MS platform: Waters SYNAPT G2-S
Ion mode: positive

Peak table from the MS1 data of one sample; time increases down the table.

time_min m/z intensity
10.56 147.077 7.4e3
10.56 225.086 6.8e3
10.56 208.060 5.2e3
10.56 203.138 4.9e3
10.56 170.081 2.3e3
10.56 280.097 1.4e3
10.56 823.271 1.2e3
10.56 660.212 1.2e3
10.56 187.108 1.2e3
10.56 536.164 1.1e3
10.64 233.112 5.4e3
10.64 246.181 5.1e3
10.64 216.086 5.1e3
10.64 144.102 5.0e3
10.64 677.122 2.4e3
10.64 825.036 2.4e3
10.64 824.632 2.4e3
10.64 164.988 2.0e3
10.64 824.843 1.9e3
10.64 239.113 1.6e3
10.64 824.434 1.5e3
10.64 248.149 1.2e3
10.64 224.060 1.1e3
10.70 741.285 5.8e3
10.70 367.063 2.0e3
10.70 759.318 1.4e3
10.70 482.307 1.3e3
10.70 361.364 1.1e3
10.70 127.033 1.1e3
10.78 758.218 7.0e3
10.78 759.214 6.9e3
10.78 684.200 6.6e3
10.78 832.237 5.3e3
10.78 677.240 4.4e3
10.78 208.169 2.4e3
10.78 429.243 1.7e3
10.84 123.055 3.8e3
10.84 687.198 2.6e3
10.84 761.214 2.5e3
10.90 116.070 3.9e3
10.90 578.301 3.4e3
10.90 270.049 2.2e3
10.99 102.055 6.6e3
10.99 204.086 5.2e3
10.99 126.055 4.5e3
10.99 240.232 3.3e3
10.99 134.045 1.9e3
10.99 262.102 1.8e3
11.05 321.057 6.6e3
11.05 786.198 5.1e3
11.05 385.088 3.2e3
11.05 286.139 1.8e3
11.05 193.049 1.4e3
11.05 511.194 1.3e3
11.13 676.235 7.6e3
11.13 659.209 6.0e3
11.13 310.175 5.9e3
11.13 760.215 5.0e3
11.13 429.116 4.9e3
11.13 328.111 4.8e3
11.13 610.182 4.0e3
11.13 834.424 3.7e3
11.13 686.197 3.5e3
11.13 288.119 3.4e3
11.13 367.196 3.4e3
11.13 769.173 3.0e3
11.13 621.155 2.8e3
11.13 213.123 2.4e3
11.13 268.263 1.5e3
11.19 186.106 7.0e3
11.19 102.091 5.3e3
11.19 362.102 4.7e3
11.19 685.200 4.5e3
11.28 202.069 5.3e3
11.28 629.822 3.1e3
11.40 221.018 4.4e3
11.40 178.058 2.1e3
11.40 713.216 1.6e3
11.48 245.063 2.2e3
11.54 592.800 6.8e3
11.54 314.902 4.0e3
11.54 332.894 4.0e3
11.63 681.116 5.3e3
11.63 267.045 4.6e3
11.69 639.105 3.4e3
11.69 725.219 2.6e3
11.69 290.883 1.8e3
11.77 143.031 7.6e3
11.83 763.269 5.6e3
11.83 792.157 4.1e3
11.83 551.183 1.8e3
11.90 588.173 6.2e3
11.90 177.123 5.3e3
11.90 719.166 5.0e3
11.90 110.071 4.7e3
11.90 261.144 3.1e3
11.90 761.218 2.8e3
11.90 156.077 2.7e3
11.90 264.089 2.4e3
11.98 487.976 6.5e3
